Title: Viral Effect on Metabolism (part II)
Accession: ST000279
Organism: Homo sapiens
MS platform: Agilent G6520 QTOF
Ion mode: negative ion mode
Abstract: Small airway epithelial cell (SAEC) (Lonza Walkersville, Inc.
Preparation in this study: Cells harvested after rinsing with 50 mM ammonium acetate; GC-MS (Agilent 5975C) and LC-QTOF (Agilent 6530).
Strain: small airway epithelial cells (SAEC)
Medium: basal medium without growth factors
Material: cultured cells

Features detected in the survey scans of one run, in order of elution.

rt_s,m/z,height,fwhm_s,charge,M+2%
483,621.058,1.6e3,20,-,-
483,394.055,1.4e3,19,-,-
483,761.000,1.2e3,16,-,-
484,226.999,4.0e3,34,-,-
484,794.952,1.5e3,10,-,-
484,310.072,1.4e3,36,-,-
484,512.981,1.3e3,17,-,-
485,345.003,1.9e3,15,-,-
485,388.925,1.8e3,31,-,-
485,474.988,1.8e3,26,-,-
485,512.975,1.6e3,9,-,-
485,433.024,1.6e3,25,-,-
486,597.079,3.6e3,26,-,-
486,712.996,2.0e3,19,-,-
486,337.015,1.9e3,29,-,-
486,621.063,1.6e3,13,-,-
486,358.996,1.5e3,31,-,-
486,883.030,1.3e3,19,-,-
486,287.098,1.3e3,9,-,-
487,453.009,2.7e3,23,-,-
487,677.019,1.8e3,20,-,-
487,530.961,1.7e3,32,-,-
487,400.876,1.6e3,7,-,-
487,390.922,1.2e3,22,-,-
488,655.037,2.7e3,24,1,98
488,339.061,2.2e3,27,-,-
488,881.027,2.0e3,113,-,-
488,941.003,1.5e3,25,-,-
488,883.040,1.5e3,13,-,-
488,679.016,1.5e3,24,-,-
489,380.070,2.5e3,30,-,-
489,453.066,1.7e3,23,-,-
489,487.988,1.2e3,20,-,-
490,253.072,3.6e3,37,-,-
490,391.069,3.5e3,42,-,-
490,510.969,2.6e3,25,-,-
490,508.970,2.5e3,28,-,-
490,772.954,2.2e3,21,-,-
490,774.949,1.8e3,17,-,-
490,438.029,1.5e3,18,-,-
